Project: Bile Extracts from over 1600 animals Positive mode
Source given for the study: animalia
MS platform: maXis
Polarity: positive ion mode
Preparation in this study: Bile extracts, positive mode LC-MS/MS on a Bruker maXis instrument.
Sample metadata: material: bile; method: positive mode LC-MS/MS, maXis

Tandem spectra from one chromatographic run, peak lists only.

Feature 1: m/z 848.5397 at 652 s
strong (>30%): 146.9819 597.4824 721.4790 780.5526 781.5544
medium (5-30%): 164.9949 575.4988 576.5085 577.4907 598.4841 599.4845 721.3941 722.4824 723.4834 782.5593 783.5652
weak (<5%): 184.0755 600.5190 721.3426 723.4178 724.4844 781.4154

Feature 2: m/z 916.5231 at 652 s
strong (>30%): 146.9798 597.4868 721.4699 780.5491 781.5614 782.5587
medium (5-30%): 184.0733 239.2487 575.5068 576.5118 598.4857 599.4528 645.4883 722.3626 722.4734 723.4957 780.4689 782.4650 783.5773 850.5329 850.6820 851.6669

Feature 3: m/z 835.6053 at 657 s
strong (>30%): 146.9817 184.0724 648.5035 651.5304
medium (5-30%): 164.9932 341.2923 627.5217 629.5494 630.5731 647.5099 649.5142 650.4916 650.5204 652.5322 653.5260 772.5021 773.5046 775.5266 776.5245 831.5706 832.5831 833.5998

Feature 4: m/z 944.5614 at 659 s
strong (>30%): 146.9803 749.5043 808.5886 809.5745
medium (5-30%): 147.0180 603.5395 621.4871 622.4750 625.4387 625.5157 626.4803 626.5259 745.4764 747.4930 749.4228 750.5258 750.5681 780.5433 781.5594 804.5637 806.5644 810.6027

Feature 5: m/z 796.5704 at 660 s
strong (>30%): 146.9804 184.0727
medium (5-30%): 185.0767 575.4905 591.5262 597.4814 603.5302 613.5165 614.5037 625.5154 721.4777 737.5123 780.5472 796.5674
weak (<5%): 164.9858 576.4937 611.4942 613.4479 626.5221 749.5084 750.4898 781.5524

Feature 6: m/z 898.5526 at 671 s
strong (>30%): 146.9832 184.0766 645.4802 771.4831 828.5515 830.5609 831.5692
medium (5-30%): 298.1648 597.4790 646.4777 647.4755 647.5132 648.5068 651.5383 769.4724 770.4810 772.4846 829.5096 829.5665 830.4822 832.5856 834.6094

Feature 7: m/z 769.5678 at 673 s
strong (>30%): 184.0740
medium (5-30%): 146.9816 185.0790 721.4777 758.5714
weak (<5%): 575.5012 583.4703 597.4842 598.4745 707.4785 722.5084 723.4914 755.5137 759.5779 766.5368 767.5408

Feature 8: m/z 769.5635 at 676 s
strong (>30%): 184.0735
medium (5-30%): 146.9830 185.0746 721.4761 758.5748
weak (<5%): 575.5067 597.4921 625.5169 707.4702 708.4626 754.5449 759.5957 766.4818 766.5610 767.5399

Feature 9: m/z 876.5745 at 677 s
strong (>30%): 146.9808 625.5132 749.5099 808.5825 809.5876
medium (5-30%): 298.1607 603.5247 621.4863 622.4902 623.4987 626.4290 626.4851 626.5297 745.4883 746.4767 747.4869 750.5091 751.5136 804.5513 805.5659 806.5695 810.5897

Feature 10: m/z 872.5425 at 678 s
strong (>30%): 146.9812 621.4925 625.5238 745.4824 749.5125 804.5450 805.5724 808.5721
medium (5-30%): 184.0696 298.1530 599.5049 603.5366 621.4178 622.4869 623.4656 623.5054 624.5094 746.4755 747.4879 806.5605 807.5872 809.5842

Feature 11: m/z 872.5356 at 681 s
strong (>30%): 146.9819 621.4825 625.5178 745.4714 804.5461 805.5538 808.5857
medium (5-30%): 184.0743 298.1580 599.5005 603.5421 622.4612 623.4753 746.4512 746.4986 747.4660 749.4051 749.5153 750.5107 805.5109 806.5718 809.5779

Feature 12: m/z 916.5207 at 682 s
strong (>30%): 146.9815 597.4855 721.4757 780.5480 781.5524
medium (5-30%): 184.0691 575.3552 575.5099 576.5132 577.5324 598.4983 599.4776 722.4796 723.4670 782.5547
weak (<5%): 164.9922 239.2159 721.3575 723.4290 780.3427 781.4152 783.5867

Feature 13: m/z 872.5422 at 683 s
strong (>30%): 146.9831 184.0739 621.4742 625.5164 745.4800 749.4987 804.4876 804.5521 805.5506 806.5823 808.5856
medium (5-30%): 603.5348 622.4911 623.4935 746.4796 747.4816 748.4802 749.4454 804.4474 805.5085 806.5364 809.5906

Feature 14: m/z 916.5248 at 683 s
strong (>30%): 146.9806 597.4856 598.4950 721.4828 780.5521 781.5497
medium (5-30%): 164.9938 184.0693 524.3124 575.4974 576.5062 599.4933 721.3338 722.4749 723.4979 781.4534 782.5588
weak (<5%): 123.1241 721.2559 721.2946 724.4737 783.5638

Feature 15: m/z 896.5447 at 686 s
strong (>30%): 828.5471 829.5621 830.5709
medium (5-30%): 184.0722 597.4867 645.4946 646.4996 769.4244 769.4904 770.4906 771.4755 772.4972 780.5534 781.5588 782.5582 808.5793 809.5651 828.4390 829.4615 831.5259 831.5746 832.5473

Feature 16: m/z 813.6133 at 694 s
strong (>30%): 184.0716
medium (5-30%): 146.9817 185.0751 604.5300 626.5189 627.5242 750.5020 809.5842
weak (<5%): 186.0782 605.5447 625.5141 751.5109 810.5903

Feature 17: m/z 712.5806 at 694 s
strong (>30%): 644.5918 645.6005
medium (5-30%): 399.7305 646.5557 646.6044
weak (<5%): 184.0787 647.6277

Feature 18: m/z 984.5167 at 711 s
strong (>30%): 721.4706 780.5496 781.5587
medium (5-30%): 123.0771 146.9781 184.0757 575.5014 576.5241 597.4825 598.4838 721.3476 722.4709 780.3870 781.4269 781.4846 782.5693 805.5490
weak (<5%): 747.4818 782.4879 806.5817 809.5847

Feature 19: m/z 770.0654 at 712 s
strong (>30%): 184.0727
medium (5-30%): 146.9815 597.4814 721.4800 758.5684
weak (<5%): 185.0735 575.4966 598.4834 722.4885 759.5601 760.5849 767.5475

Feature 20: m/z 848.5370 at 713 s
strong (>30%): 146.9810 597.4837 721.4782 780.5497 781.5520
medium (5-30%): 575.4942 576.4985 598.4847 599.4918 722.4811 723.4813 782.5630
weak (<5%): 164.9921 441.2407 465.2319 577.5058 597.3264 597.3641 600.5063 722.3376 722.3890 783.5705

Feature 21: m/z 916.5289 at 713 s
strong (>30%): 146.9804 597.4878 721.4822 780.5499 781.5546
medium (5-30%): 184.0659 575.4982 576.5005 597.3839 598.4840 599.4820 722.4886 723.4875 782.5787
weak (<5%): 147.9875 263.2391 465.2488 721.3583 722.4161 781.3536 783.5238 848.5413

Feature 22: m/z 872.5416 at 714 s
strong (>30%): 146.9797 184.0747 621.4816 625.5095 745.4799 749.5011 804.5449 805.5520 806.5634 808.5814
medium (5-30%): 298.1582 599.4817 603.5141 622.4061 622.4816 623.4946 626.5159 746.4755 747.4312 747.4870 807.5728 809.5821

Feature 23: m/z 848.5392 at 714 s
strong (>30%): 146.9810 597.4826 721.4784 780.5494 781.5522
medium (5-30%): 164.9925 575.5041 576.5096 598.4089 598.4797 599.4973 722.4821 723.4875 782.5626
weak (<5%): 184.0749 239.2365 263.2283 465.2341 577.5102 780.3398 782.4610 783.5669

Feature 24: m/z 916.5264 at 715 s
strong (>30%): 146.9814 597.4863 721.4770 780.5528 781.5507
medium (5-30%): 184.0722 575.5043 576.5029 597.3699 598.4859 599.4991 722.4730 723.4729 781.4540 782.5141 782.5702
weak (<5%): 164.9911 600.4900 721.3635 780.3933 783.5873 848.5396

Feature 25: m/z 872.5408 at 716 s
strong (>30%): 146.9805 298.1596 621.4791 623.4944 625.5106 745.4845 749.5150 804.5507 805.5607 808.5764
medium (5-30%): 146.9532 164.9950 184.0659 603.5239 603.5524 622.4988 745.4314 746.4713 747.5049 806.5399 807.5746 809.5791

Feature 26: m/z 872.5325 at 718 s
strong (>30%): 146.9807 184.0696 621.4730 625.5106 745.4800 749.5098 804.5395 806.5544 808.5806
medium (5-30%): 298.1609 599.5001 603.5287 622.4890 623.5125 746.4348 747.4496 747.4937 748.4818 749.4534 805.5118 805.5552 809.5814

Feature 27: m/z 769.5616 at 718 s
strong (>30%): 184.0706
medium (5-30%): 146.9826 597.4816 721.4822 758.5663 759.5603
weak (<5%): 164.0098 185.0804 575.5053 583.4626 587.4937 597.4437 707.4644 722.4788 754.5294 760.5938 766.5309 767.5019 767.5521

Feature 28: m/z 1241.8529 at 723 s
strong (>30%): 780.5474 781.5571 808.5880
medium (5-30%): 146.9801 597.4775 598.4838 721.4825 722.4796 749.5178 782.5485 783.5637 796.5994 804.4873 804.5792 805.5424 806.5643 809.5820 810.5822 828.5538 830.5177 830.5580 848.5358

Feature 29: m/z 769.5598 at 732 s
strong (>30%): 184.0717
medium (5-30%): 146.9808 185.0745 597.4796 721.4757 758.5670 759.5684
weak (<5%): 575.4946 598.4889 625.5176 626.5194 722.4736 760.5667 766.5349

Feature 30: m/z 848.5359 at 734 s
strong (>30%): 146.9811 597.4843 721.4765 780.5483 781.5540
medium (5-30%): 575.4996 576.5057 598.4844 599.4941 722.4801 723.4867 782.5585
weak (<5%): 164.9925 465.2349 577.5046 783.5594

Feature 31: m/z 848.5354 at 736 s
strong (>30%): 146.9811 597.4829 721.4735 780.5495 781.5533
medium (5-30%): 575.4993 576.5066 598.4871 599.4934 722.4789 723.4855 782.5619
weak (<5%): 164.9909 184.0741 226.9490 465.2394 577.5097 783.5613

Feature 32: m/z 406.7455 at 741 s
strong (>30%): 124.9979 163.0146 184.0723 333.1535 335.1651
medium (5-30%): 174.9876 181.0302 185.0144 189.0045 190.9999 199.0263 203.0171 255.0695 256.0002 331.1290 334.1576 336.1661 337.1657 351.1623 352.1679 353.1769 355.1869

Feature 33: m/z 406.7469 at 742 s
strong (>30%): 163.0151 184.0730 335.1649
medium (5-30%): 125.0009 174.9913 181.0249 189.0067 203.0076 203.0220 215.0154 239.0546 255.0684 331.1296 333.1513 334.1654 336.1696 337.1662 347.1890 351.1580 352.1747 353.1782 355.1873

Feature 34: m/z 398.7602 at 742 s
strong (>30%): 337.2029
medium (5-30%): 125.0016 163.0126 181.0228 184.0741 319.1931 320.1999 331.2153 338.2125 339.2148 355.2081
weak (<5%): 133.9736 146.9814 224.1031 264.2719 311.2754 311.3058 313.2007 320.1585 337.1121 338.1560 341.1986

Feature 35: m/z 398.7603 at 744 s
strong (>30%): 337.2031
medium (5-30%): 124.9993 163.0162 184.0713 319.1915 331.2198 338.2074 339.2146 355.2117
weak (<5%): 115.9587 133.9739 181.0287 188.9272 216.9822 256.0024 320.1907 341.2073 355.1675 360.2198

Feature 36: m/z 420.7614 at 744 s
strong (>30%): 163.0173 184.0752 335.1637 367.1908
medium (5-30%): 125.0010 157.0137 181.0249 183.0143 189.0085 223.0105 331.1247 333.1518 334.1573 336.1729 337.1674 337.2097 339.2220 351.1675 353.1736 355.1807 359.1602 419.2582

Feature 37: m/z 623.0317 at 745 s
strong (>30%): 477.9882 540.0026 558.0157 623.0300
medium (5-30%): 269.9332 274.9371 287.9471 289.9373 290.9267 309.9515 331.9525 351.9633 391.9760 393.9695 395.9556 413.9785 415.9723 455.9851 457.9830 475.9919 493.9999 541.0080

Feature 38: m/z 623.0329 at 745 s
strong (>30%): 393.9685 477.9911 540.0068 558.0175 623.0341
medium (5-30%): 248.9851 287.9445 289.9414 290.9214 331.9464 351.9549 352.9503 395.9655 413.9745 415.9720 455.9859 475.9931 478.9588 478.9865 539.9194 541.0120 559.0250

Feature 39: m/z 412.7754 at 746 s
strong (>30%): 337.2023 343.1927
medium (5-30%): 125.0011 163.0182 184.0772 216.9805 319.1927 338.2047 339.2227 341.2265 344.1863 355.2147 356.2108 359.2492 361.2020
weak (<5%): 181.0270 320.1853 321.2076 321.2356 340.2043 340.2309 362.2060

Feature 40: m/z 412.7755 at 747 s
strong (>30%): 337.2033 343.1906
medium (5-30%): 125.0025 163.0161 184.0717 319.1939 338.2079 339.2162 340.2210 341.2225 344.1884 355.2114 359.2455 361.2080
weak (<5%): 150.0392 181.0154 216.9785 258.0402 320.1931 335.1823 338.1732 356.2101

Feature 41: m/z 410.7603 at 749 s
strong (>30%): 337.2025 343.1928
medium (5-30%): 124.9941 163.0185 184.0726 319.1876 321.2120 338.2089 339.2173 344.1772 355.2080 361.1984
weak (<5%): 105.0747 216.9868 266.9142 340.2233 343.1143 356.2215 357.2314 359.2501 362.2114 367.1797

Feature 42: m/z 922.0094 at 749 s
strong (>30%): 922.0195
medium (5-30%): 184.0753 301.1399 364.2059 502.3344
weak (<5%): 344.1696 502.2155 626.7014 750.7667 878.2064

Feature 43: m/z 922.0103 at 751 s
strong (>30%): 922.0151
medium (5-30%): 301.1307
weak (<5%): 139.1134 184.0728 302.1407 351.8699 406.8681 439.2815 495.2354 551.1480 575.4872 644.0038 677.9590 720.9517 729.8309 780.5269 822.1932

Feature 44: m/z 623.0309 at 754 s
strong (>30%): 477.9882 540.0069 558.0175 623.0334
medium (5-30%): 125.9931 269.9392 289.9428 290.9265 329.9591 331.9542 351.9516 353.9560 393.9683 413.9758 415.9734 455.9868 457.9849 475.9890 478.9917 541.0049
weak (<5%): 395.9652 416.9620

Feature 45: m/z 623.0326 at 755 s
strong (>30%): 477.9895 540.0067 558.0207 623.0299
medium (5-30%): 289.9393 291.9409 331.9518 333.9514 351.9565 353.9584 373.9673 393.9690 413.9751 415.9685 455.9903 457.9781 475.9922 478.9860 541.0101 559.0255
weak (<5%): 247.9330 395.9706

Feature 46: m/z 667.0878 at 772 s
strong (>30%): 622.0312
medium (5-30%): 540.0046 623.0267
weak (<5%): 269.9463 393.9755 446.9094 455.9869 477.9966 539.9213 557.9915 621.8687

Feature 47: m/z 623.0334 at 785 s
strong (>30%): 477.9899 540.0058 558.0163 623.0315
medium (5-30%): 287.9478 289.9423 331.9520 351.9579 353.9556 373.9669 393.9689 413.9774 415.9719 455.9868 457.9845 475.9930 541.0087
weak (<5%): 125.9907 269.9404 329.9585 333.9482 557.9397

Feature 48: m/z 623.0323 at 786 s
strong (>30%): 477.9906 540.0065 558.0174 623.0309
medium (5-30%): 287.9496 289.9423 331.9527 351.9601 353.9602 393.9706 395.9689 413.9780 415.9717 455.9863 457.9796 475.9926 478.9775 541.0088
weak (<5%): 269.9375 329.9572 373.9671 559.0218

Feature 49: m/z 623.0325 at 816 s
strong (>30%): 477.9886 540.0060 558.0176 623.0332
medium (5-30%): 289.9449 331.9519 351.9590 353.9522 393.9677 413.9750 415.9708 455.9895 457.9824 475.9943 478.9906 541.0104 559.0198
weak (<5%): 287.9455 291.9385 329.9576 373.9627 395.9636

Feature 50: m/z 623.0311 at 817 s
strong (>30%): 477.9879 540.0066 558.0165 623.0332
medium (5-30%): 287.9460 289.9432 331.9533 351.9582 393.9708 413.9769 415.9725 455.9863 457.9811 475.9924 541.0073
weak (<5%): 269.9349 290.9283 291.9376 329.9558 353.9516 478.9837 559.0239
